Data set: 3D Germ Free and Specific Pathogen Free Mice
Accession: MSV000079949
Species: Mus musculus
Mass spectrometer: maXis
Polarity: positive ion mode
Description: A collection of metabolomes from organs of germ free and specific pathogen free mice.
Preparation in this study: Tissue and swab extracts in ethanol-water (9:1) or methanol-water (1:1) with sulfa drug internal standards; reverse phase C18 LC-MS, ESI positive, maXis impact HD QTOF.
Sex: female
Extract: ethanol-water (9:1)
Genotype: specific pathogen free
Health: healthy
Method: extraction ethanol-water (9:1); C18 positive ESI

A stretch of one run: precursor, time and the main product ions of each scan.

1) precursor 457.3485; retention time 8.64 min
79.0645	2
94.0663	3
124.0911	2
167.1245	2
183.1698	2
199.0409	3
200.7750	2
201.2541	2
204.1861	2
215.0523	2
257.1830	3
260.2395	2
283.2620	2
291.0823	2
327.0750	3
335.1533	2
455.4723	2
457.3503	100

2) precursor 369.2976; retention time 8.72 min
83.0928	9
95.0937	7
118.9837	8
125.0897	9
128.9720	7
145.1089	9
147.1224	8
184.1883	7
187.1052	7
206.7936	8
260.1321	8
294.0987	7
303.7974	8
324.3271	50
325.3336	15
330.1541	7
338.2468	7
369.2953	100

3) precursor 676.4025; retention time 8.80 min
125.1162	14
175.1331	12
184.0768	20
185.1257	13
244.1831	14
260.1637	17
306.1703	50
309.1334	15
319.2121	13
323.1887	32
332.2851	13
398.2539	13
407.6509	14
504.2613	16
537.3944	19
560.3378	18
616.3737	21
676.4036	100

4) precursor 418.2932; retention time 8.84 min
108.0530	12
109.0752	12
122.0912	13
135.0511	12
137.0915	13
155.0714	26
175.0832	12
183.0647	15
213.1186	15
229.1429	14
283.0606	12
306.1672	49
326.0209	12
345.1772	12
409.0891	14
416.1919	13
416.2738	23
418.2894	100

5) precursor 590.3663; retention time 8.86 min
115.0513	17
216.1412	50
234.1487	22
244.1334	26
262.1488	47
278.1359	16
280.1547	14
298.1729	18
418.2174	36
470.3246	20
474.2847	14
478.2406	26
479.2356	18
528.3250	17
530.3419	72
531.3469	37
588.3499	44
590.3654	100

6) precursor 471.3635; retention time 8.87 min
107.0923	8
114.0641	11
140.9608	9
170.1033	10
177.1565	8
183.1566	10
221.1261	8
223.0931	8
228.0609	11
243.1375	8
251.0597	10
299.1107	8
307.1014	9
336.8263	8
343.2262	9
363.1795	11
469.1887	9
471.3639	100

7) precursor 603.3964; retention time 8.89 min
213.1183	14
325.2132	14
361.2050	31
381.2736	17
389.1976	20
390.1917	17
399.3532	14
409.2749	38
410.2675	17
418.2902	17
452.1866	17
491.2780	22
521.3938	34
537.3886	17
543.3697	52
545.3768	18
601.5109	15
603.3943	100

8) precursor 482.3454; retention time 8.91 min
122.1107	14
162.1321	25
163.1130	31
174.1267	14
181.1252	39
183.1186	14
184.0667	15
190.1234	40
191.1236	17
208.1304	38
209.1215	33
218.1206	21
236.1288	100
239.1458	14
241.0863	15
254.1372	61
255.1403	23
311.1198	16

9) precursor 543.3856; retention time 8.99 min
125.1009	8
145.1042	9
149.1376	8
165.1622	10
173.8753	11
184.0751	9
184.8862	8
213.0286	8
225.0793	9
235.1729	8
239.0910	9
291.0828	11
351.3572	10
364.2122	9
371.1531	8
434.2466	15
439.4696	9
543.3824	100

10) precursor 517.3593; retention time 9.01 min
107.0574	36
143.0195	18
149.0576	15
149.1024	15
190.0780	16
219.1782	21
223.0970	28
247.0993	24
266.1393	21
275.1714	28
303.1679	31
321.1746	16
333.1808	16
405.2329	30
456.3044	16
476.2856	16
515.3903	75
517.3602	100

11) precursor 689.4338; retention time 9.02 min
107.9745	13
205.1107	15
305.2287	14
318.1158	16
318.1725	14
335.2195	14
343.1379	14
349.2776	16
379.2235	19
399.2902	15
569.4375	14
607.4279	25
608.4335	22
629.4091	43
630.4188	26
687.3854	16
687.4744	24
689.4325	100

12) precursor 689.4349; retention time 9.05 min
96.9511	18
167.8633	20
250.1417	26
277.1161	19
318.1714	30
363.2745	20
385.2672	21
435.2893	36
489.3501	22
495.3487	20
569.4030	20
607.4308	30
628.3812	23
629.4088	71
630.4216	29
644.6450	19
686.4689	19
689.4355	100

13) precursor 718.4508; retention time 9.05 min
125.0055	6
133.0903	5
169.0914	6
184.0777	60
184.8934	9
214.1619	5
278.1197	5
321.2010	5
334.1704	6
359.1921	7
486.2733	6
546.3039	8
587.4048	7
658.4346	19
715.4456	17
716.4378	7
716.4589	8
718.4525	100

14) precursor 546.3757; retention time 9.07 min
127.1457	6
133.0730	6
141.0789	6
178.9682	6
188.0664	6
224.1009	6
225.0789	18
227.0355	6
377.2029	11
378.2220	10
434.2503	30
435.2591	6
450.2996	6
489.3121	8
540.4165	6
544.2986	6
544.3617	9
546.3749	100

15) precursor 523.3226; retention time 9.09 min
165.1341	11
192.1426	9
194.0115	9
207.1140	9
209.0925	12
224.1008	10
236.1320	10
262.1063	12
264.1260	16
282.1316	10
331.0832	8
344.3577	8
381.3593	8
442.3616	12
520.4107	11
521.3060	17
521.4117	8
523.3227	100

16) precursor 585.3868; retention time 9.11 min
121.1049	9
153.0574	10
167.0914	8
175.0280	9
182.1332	8
289.1922	13
300.2154	9
308.1893	9
317.1849	18
335.1978	8
362.2953	10
363.2304	9
368.2272	10
421.2559	100
422.2540	24
469.3051	10
583.4044	9
585.3932	30

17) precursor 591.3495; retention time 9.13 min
92.0417	15
147.0958	15
164.1240	16
217.1274	25
235.1348	24
263.1339	20
268.2760	15
280.1483	14
286.1376	18
299.1387	20
305.1571	19
310.1359	14
318.9883	14
350.1612	25
363.2225	15
480.2985	17
531.3425	21
591.3480	100

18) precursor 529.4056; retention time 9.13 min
89.0153	9
110.0684	10
137.0611	8
143.0223	9
156.0665	9
161.0370	8
179.0718	9
193.0906	10
194.1333	9
227.2270	9
237.1492	8
239.0601	8
247.1460	9
255.1122	9
323.1985	9
420.2853	9
490.8366	9
529.4081	100

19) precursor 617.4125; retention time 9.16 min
76.8884	13
143.0309	13
213.1063	21
250.1456	17
251.1445	16
286.9970	16
334.1273	18
349.1771	13
357.2502	29
401.2784	13
417.2723	22
445.3207	13
505.2910	24
535.4015	15
557.3934	17
558.3937	23
615.4055	14
617.4122	100

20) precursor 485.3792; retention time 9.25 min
84.0922	10
96.1306	7
132.0967	9
164.9372	9
189.1662	7
196.8931	7
226.0807	7
229.0012	9
271.2926	10
353.2597	10
380.7767	9
433.3854	7
454.3362	7
464.3994	8
483.1813	7
483.2731	8
483.6664	8
485.3807	100

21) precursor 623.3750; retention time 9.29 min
191.1040	18
193.0856	16
221.0863	21
235.1345	18
237.0745	23
239.0909	44
239.1274	15
275.2850	19
288.1292	16
293.1708	26
311.1409	15
421.2462	16
509.2238	15
562.3699	19
604.2240	23
620.4053	15
621.3513	33
623.3746	100

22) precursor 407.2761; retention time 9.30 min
125.0052	16
137.1356	15
138.9900	17
143.9809	15
144.8432	17
155.0153	14
167.9918	22
173.0270	13
179.0026	14
183.0309	56
185.0283	13
185.0850	14
189.0133	14
223.0247	15
283.1039	13
295.1512	73
296.1535	26
407.2772	100

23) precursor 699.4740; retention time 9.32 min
117.1009	16
151.1567	15
175.1349	26
186.1284	47
197.1175	25
227.1312	23
249.2567	16
251.1401	20
273.1886	16
295.1223	15
310.1814	16
371.2389	26
389.2574	17
461.3975	17
466.3296	15
503.3247	23
524.1949	16
699.4769	100

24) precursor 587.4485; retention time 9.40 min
119.0923	11
135.1205	10
170.9964	16
227.1584	12
238.1301	15
259.0006	11
266.0980	14
271.1131	10
275.1538	10
279.2046	13
286.8727	10
334.2449	13
384.2103	13
399.2386	13
448.3362	10
505.4870	10
585.4310	10
587.4508	100

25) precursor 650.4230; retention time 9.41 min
107.0615	12
107.9745	13
129.0601	13
281.1730	16
284.1483	18
304.1495	21
326.1623	15
334.1640	24
344.1758	17
396.2708	15
438.2869	17
456.2941	15
478.2737	23
568.4200	15
569.4245	27
590.4034	100
591.4053	36
650.4234	86

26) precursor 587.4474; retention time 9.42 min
108.0943	15
117.1006	17
191.0329	16
194.1583	12
212.1475	12
220.0957	14
233.1441	13
238.1097	14
280.1518	12
320.1363	11
353.2303	12
355.2318	16
366.1305	12
376.9236	13
394.2495	12
478.2464	25
570.1823	15
587.4497	100

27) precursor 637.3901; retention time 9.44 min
186.0817	9
209.1903	9
211.0996	100
212.1028	21
229.1085	16
251.0932	12
269.1462	11
271.1205	13
292.1556	18
333.1590	10
335.1878	10
415.2354	9
466.2420	14
575.3453	21
576.3835	11
634.3954	14
635.3752	34
637.3914	71

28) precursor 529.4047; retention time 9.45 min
94.0434	9
95.0716	10
115.8586	10
119.0922	9
135.0719	11
140.0796	9
185.0555	12
185.0861	100
185.1285	10
213.0780	10
213.1708	9
269.0223	9
274.1588	10
337.3154	9
425.0507	14
485.3956	9
527.3553	14
529.4059	47

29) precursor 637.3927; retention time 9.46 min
140.9608	14
203.1368	14
210.0883	19
211.1006	91
223.1023	13
265.0695	13
265.1466	13
269.1049	17
271.1180	29
303.2399	15
323.1994	15
334.1638	20
423.2696	14
575.3661	18
577.3752	14
634.4183	15
635.3727	100
637.3853	89

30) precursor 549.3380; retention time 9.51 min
153.0983	13
167.0744	13
179.1222	14
185.0782	20
186.1140	16
194.0889	13
201.0766	18
225.0785	18
226.0736	13
265.0689	18
301.6702	14
376.1826	26
376.2366	13
377.2195	24
437.2028	21
439.2128	19
547.3463	15
549.3353	100

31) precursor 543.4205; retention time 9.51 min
124.0934	11
157.0562	12
161.0615	12
183.0684	20
185.0877	20
225.0836	21
258.1317	24
259.1349	17
268.1912	11
286.1992	19
300.1495	11
319.8336	12
370.2551	31
371.2623	18
453.4216	13
482.3787	14
541.4051	15
543.4210	100

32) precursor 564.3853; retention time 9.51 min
125.1007	16
165.0981	17
239.0538	16
258.1331	32
269.9193	17
280.1152	21
282.2939	17
352.2419	27
353.2635	16
370.2603	23
452.2634	34
482.2163	19
482.3799	40
483.3842	19
504.3610	65
505.3668	16
561.3284	20
564.3820	100

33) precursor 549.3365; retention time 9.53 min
105.0797	15
121.0723	20
137.0637	20
139.0808	41
167.0742	59
183.0681	59
185.0828	62
207.0641	13
376.1808	30
377.1944	24
379.2089	23
380.2112	13
437.2188	23
438.2187	15
439.2289	28
489.3135	25
491.3318	50
549.3366	100

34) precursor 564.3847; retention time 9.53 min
208.0960	17
218.1239	18
240.1224	22
258.1326	96
276.9565	17
322.1091	18
370.2586	50
371.2618	22
391.1970	21
392.2372	33
393.2346	19
452.2632	18
482.3802	76
483.3865	20
504.3619	67
505.3689	33
561.3862	20
564.3848	100

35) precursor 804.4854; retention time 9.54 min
139.0789	15
144.1287	15
175.1328	16
184.0746	21
267.1308	16
378.1848	22
401.1504	15
415.1619	21
416.1802	23
447.3549	16
471.2569	25
496.3077	15
521.2945	16
527.2925	20
619.2885	20
743.4615	20
802.4738	14
804.4833	100

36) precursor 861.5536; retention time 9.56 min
184.0740	14
415.1740	100
416.1731	16
471.2341	88
472.2393	28
527.2975	74
528.3011	45
529.3068	12
563.2195	19
564.2361	17
581.2354	38
582.2360	16
637.2981	27
638.3137	19
675.3546	23
693.3452	11
731.4111	21
732.4001	15

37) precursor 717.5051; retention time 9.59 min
97.0724	12
117.0975	17
184.0753	100
186.1221	12
215.1423	21
220.1165	12
229.1370	11
233.1781	34
244.1754	18
447.2928	11
542.2158	12
545.2983	14
545.3607	11
577.5255	16
621.4242	12
655.4570	14
713.5504	14
715.4792	13

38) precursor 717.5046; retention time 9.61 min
103.9501	24
117.0972	32
157.1113	52
175.1337	38
184.0761	100
186.1243	43
244.1667	32
273.1873	29
281.7910	24
291.2180	31
302.2077	26
389.2517	37
457.1630	27
549.3306	24
577.4175	22
621.4052	25
714.4618	69
715.4581	25

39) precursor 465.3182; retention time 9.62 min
80.1144	10
113.0673	9
121.0700	8
140.9609	8
141.0613	24
160.0676	8
185.0312	10
190.1823	11
209.0783	9
262.0712	8
320.2610	9
353.1964	11
423.3203	12
446.3686	9
449.0984	8
463.3011	29
463.3696	12
465.3182	100

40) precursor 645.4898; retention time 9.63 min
107.0944	7
113.0074	9
136.0834	8
163.1529	7
185.9002	8
191.1127	9
205.0909	8
207.1142	8
222.0850	8
249.1032	8
267.0836	18
305.1956	7
354.2293	8
568.4106	8
642.4175	13
643.2372	9
643.9281	8
645.4896	100

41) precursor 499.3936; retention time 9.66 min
109.1133	14
117.0941	12
133.1015	9
137.0122	9
137.1379	10
140.1194	9
167.1143	11
179.0531	10
182.8741	8
202.1011	9
231.1389	10
265.1076	8
279.0746	9
343.2000	8
391.2109	9
413.2564	10
496.3347	10
499.3936	100

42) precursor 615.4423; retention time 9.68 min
81.0795	9
108.0940	8
133.1059	10
177.0926	8
184.8873	7
239.1488	9
252.0444	8
263.1785	8
287.1344	9
337.1940	8
377.2345	8
434.9049	8
438.2961	9
473.2881	8
557.0521	8
611.8506	14
613.4142	7
615.4424	100

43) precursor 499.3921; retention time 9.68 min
135.0115	9
137.1377	9
174.0133	6
177.0900	8
259.2046	8
265.2690	11
316.8434	7
337.1648	7
361.2998	6
381.3311	7
386.6794	7
396.2249	6
443.3065	6
451.2014	7
461.8022	8
477.2521	7
497.3752	6
499.3948	100

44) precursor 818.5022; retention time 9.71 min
104.1182	13
184.0751	16
186.1301	11
208.1246	12
258.1753	11
341.3169	16
393.2169	15
463.3374	11
502.3665	11
629.5563	16
631.5605	14
646.4229	12
757.5648	17
758.4770	17
761.4507	11
762.4741	12
816.4947	25
818.5067	100

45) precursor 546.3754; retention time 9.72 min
124.0956	7
181.0506	11
183.0678	11
222.1127	21
240.1250	8
265.0686	11
279.1593	7
293.1738	100
294.1782	15
295.1832	10
374.2292	8
391.2823	20
392.2882	12
435.2518	8
437.2117	11
544.3516	10
544.4285	9
546.3727	56

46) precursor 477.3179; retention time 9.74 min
95.1026	15
153.0590	23
162.9117	11
180.0840	12
202.1069	12
208.1393	18
257.1069	13
284.8090	12
293.9147	15
311.2908	18
337.1328	11
350.8916	12
365.1938	24
366.2069	19
431.3618	12
474.2702	11
475.2534	14
477.3152	100

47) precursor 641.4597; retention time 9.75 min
233.1180	18
234.1512	37
244.1340	20
260.1302	31
262.1447	22
278.1396	63
280.1564	53
298.1650	26
472.2637	19
477.3155	100
478.3223	29
479.3311	16
532.2908	31
533.2909	18
584.3898	31
585.3981	29
586.4155	22
639.4301	56

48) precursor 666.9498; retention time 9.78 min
87.0544	66
200.1246	100
203.1310	69
227.1674	39
229.1522	96
255.1603	47
258.1675	38
280.1548	41
287.1877	36
409.2765	43
475.2912	38
495.2556	35
551.3276	56
552.3330	39
608.3972	41
664.4448	69
664.5116	51
665.4442	44

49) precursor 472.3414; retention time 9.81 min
79.0629	17
94.9282	13
123.1235	13
125.0654	20
126.0723	15
153.0584	100
154.0717	17
154.1283	13
169.0912	17
171.0703	55
172.0741	14
270.2463	15
360.2130	38
363.1811	14
365.1917	14
411.3558	13
469.3610	12
472.3408	35

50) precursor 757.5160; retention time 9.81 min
99.0900	10
108.0736	11
117.0971	34
157.1099	12
175.1358	17
184.0761	100
185.0816	11
215.1465	20
233.1767	19
280.1552	14
331.7346	14
407.3300	12
448.3023	12
477.3288	14
560.3907	11
697.4699	16
755.5334	12
757.5130	87

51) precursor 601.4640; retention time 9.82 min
85.1125	11
131.0936	8
161.0977	9
190.1219	9
199.0834	8
202.1437	9
205.1676	8
214.1209	9
224.9139	9
231.1996	10
236.1343	8
265.1726	9
343.0090	8
364.7549	11
536.1411	9
557.4009	9
599.5727	8
601.4633	100

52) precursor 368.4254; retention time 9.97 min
83.0567	11
109.1052	13
124.0914	15
127.0439	10
139.1144	12
147.0502	10
183.1864	10
184.0780	16
206.1084	10
227.2063	11
245.2281	10
247.0462	17
279.1281	12
286.9872	10
324.3264	34
325.3380	10
349.3297	12
368.4207	100

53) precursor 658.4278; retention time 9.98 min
177.1218	12
200.1298	11
207.0793	10
234.1190	9
297.2840	12
354.1979	11
470.2908	9
473.8496	9
498.3366	10
551.3219	17
575.3764	9
599.4396	14
607.3830	30
613.6619	9
655.4627	18
655.5195	15
656.4395	20
658.4261	100

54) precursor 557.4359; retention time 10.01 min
80.9596	9
131.0910	8
146.0104	8
163.1169	8
165.1312	8
190.1324	8
223.1283	9
237.1091	8
335.1277	8
377.3012	8
386.2277	10
429.1167	9
452.7992	9
498.3482	15
499.3619	11
515.3125	11
555.4199	8
557.4356	100

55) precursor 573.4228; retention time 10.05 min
174.0928	15
177.0900	21
184.0642	15
195.0788	15
220.0969	16
220.1397	17
221.0432	24
239.0477	14
247.1089	16
248.0896	27
248.1276	16
331.1624	15
331.2401	19
337.2333	18
377.2279	16
459.8954	15
462.2964	23
573.4227	100

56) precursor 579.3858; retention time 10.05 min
87.0486	11
119.0877	11
167.1143	10
203.8654	10
206.8964	11
296.3356	11
311.3025	11
351.2787	10
371.1606	17
376.0053	11
430.4070	10
467.2614	20
468.2661	17
469.2528	11
577.3673	33
577.4119	20
577.5532	11
579.3842	100

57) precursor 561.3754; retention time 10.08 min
109.1051	16
164.1928	13
189.0926	13
193.0105	13
222.2566	15
224.0650	16
237.1119	40
238.1221	15
255.1249	13
262.1449	13
327.1451	16
352.7110	15
425.0833	17
451.2737	13
515.3203	20
559.1337	13
559.3793	24
561.3761	100

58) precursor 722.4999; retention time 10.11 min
184.0782	4
495.2636	10
551.3284	12
607.3914	13
608.3968	5
663.4521	11
664.4520	6
685.4368	100
686.4402	12

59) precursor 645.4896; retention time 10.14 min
135.1111	6
157.1086	6
199.1028	6
226.9514	5
229.1187	5
247.9121	6
296.1476	6
346.7794	6
359.2291	5
393.2355	5
412.7920	6
422.3539	9
467.9491	6
583.4376	5
627.4434	6
642.5358	6
643.4603	6
645.4887	100

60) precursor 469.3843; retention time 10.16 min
126.0632	7
136.0949	10
147.0810	8
147.1225	10
157.1138	12
175.1130	10
179.1164	10
191.1951	11
193.1211	14
195.1290	7
211.0258	8
246.1659	9
299.1486	8
329.2124	8
345.2252	9
432.3729	8
466.8151	8
469.3852	100

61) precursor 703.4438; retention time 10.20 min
101.0683	18
115.0832	25
149.0489	21
223.0648	45
225.0489	21
281.0518	24
285.0142	31
299.0662	38
355.0706	100
356.0692	52
359.0278	56
371.1023	28
373.1086	24
418.2216	22
429.0827	20
445.1265	24
551.3314	22
663.4591	28

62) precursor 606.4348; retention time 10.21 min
148.0775	5
217.1262	5
276.1613	28
277.1632	10
280.1573	5
281.1532	5
304.1545	27
305.1589	6
322.1653	100
323.1680	19
416.2773	7
417.2879	5
434.2878	31
435.2877	8
436.2971	6
546.4120	6
547.4176	5
606.4346	12

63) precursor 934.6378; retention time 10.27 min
415.1736	54
471.2371	46
472.2386	47
473.2355	26
527.3018	50
528.3011	68
581.2433	66
583.3574	27
619.1996	26
637.3018	67
639.4222	36
675.3348	29
676.3503	41
693.3632	100
694.3724	35
695.3640	33
749.4245	69
934.6409	27

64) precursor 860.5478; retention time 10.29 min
358.1628	10
378.1839	13
415.1715	20
471.2360	8
472.2370	9
485.1672	8
527.3023	15
528.3017	12
563.2234	11
581.2385	12
582.2394	9
620.3021	12
675.3560	10
800.5219	13
801.5143	9
856.5596	9
858.5315	10
860.5475	100

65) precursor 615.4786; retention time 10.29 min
149.0622	8
166.1111	8
190.1353	9
191.0739	8
255.2327	8
305.0388	8
305.2020	14
342.7067	9
356.2212	8
387.2391	10
464.3266	9
503.3539	11
503.4456	8
556.2837	8
583.3960	10
613.3619	11
613.4686	14
615.4746	100

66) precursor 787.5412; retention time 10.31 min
69.8775	12
95.0929	12
121.1006	12
124.0932	28
184.0760	100
233.0198	13
234.1499	11
236.1312	12
267.2656	11
283.1109	12
440.2245	13
533.7092	15
605.5485	19
727.5274	17
728.5203	17
728.7424	11
785.5301	19
787.5389	56

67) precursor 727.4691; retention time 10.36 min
87.0511	13
117.0961	18
157.1283	9
163.0027	8
200.1247	18
201.1243	9
255.1658	8
265.1040	8
281.0636	8
316.8223	9
382.2324	8
574.2753	9
685.4335	100
686.4387	39
686.5421	11
687.4355	13
688.4459	8
727.4661	19

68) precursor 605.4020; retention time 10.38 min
90.9865	14
93.0801	15
179.0771	35
192.1030	16
262.1514	22
297.2035	16
304.1529	29
308.1472	15
322.1693	17
335.2848	17
465.3213	16
493.2725	22
493.4011	15
547.3968	18
602.4362	20
603.4084	63
603.5247	17
605.4006	100

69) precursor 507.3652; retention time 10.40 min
89.0687	12
145.1091	10
170.0568	10
217.0689	12
244.8454	11
246.1660	10
263.0762	11
282.0851	11
321.2294	10
329.0322	11
335.2216	10
393.2227	14
395.2425	21
397.2377	12
469.3657	12
504.2791	16
504.3347	11
507.3661	100

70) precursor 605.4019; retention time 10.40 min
90.9847	19
166.8193	14
225.0752	27
245.0601	11
253.1479	12
276.8811	11
279.2022	12
381.1586	18
461.4023	11
490.3056	24
491.3075	12
493.2734	32
494.2851	15
547.3939	15
602.4314	41
603.4188	44
603.5276	14
605.4032	100

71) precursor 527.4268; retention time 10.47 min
135.0161	5
141.0336	5
181.0800	5
184.0774	4
193.0875	5
227.1937	5
249.0805	5
263.2366	5
283.2640	6
295.8872	4
375.0803	4
397.0639	6
452.5411	6
457.8594	5
472.1849	4
490.4791	6
525.2859	5
527.4262	100

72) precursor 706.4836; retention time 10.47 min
115.1512	16
290.1403	14
305.1843	15
345.1850	20
346.1890	19
369.0757	15
371.1639	16
391.2468	16
506.3370	14
508.3902	16
512.3592	16
607.3784	20
608.4039	14
646.4648	43
647.4833	27
703.5037	16
704.2808	14
706.4860	100

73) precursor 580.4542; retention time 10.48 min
99.1254	16
107.0587	15
188.0741	15
191.1286	16
192.1412	22
216.0999	15
221.0959	17
225.0788	15
236.1277	21
249.1150	15
262.1090	28
264.1212	100
265.1307	21
282.1276	20
284.8553	15
397.2659	17
497.2785	15
539.3384	26

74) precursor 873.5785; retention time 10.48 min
83.0963	18
87.0541	15
125.1362	14
186.1301	14
202.1122	13
261.1702	13
320.2067	13
335.1604	15
385.1917	16
391.2861	14
402.7484	16
417.2462	14
602.4391	13
813.5712	23
814.5526	22
823.4883	13
824.4755	13
873.5737	100
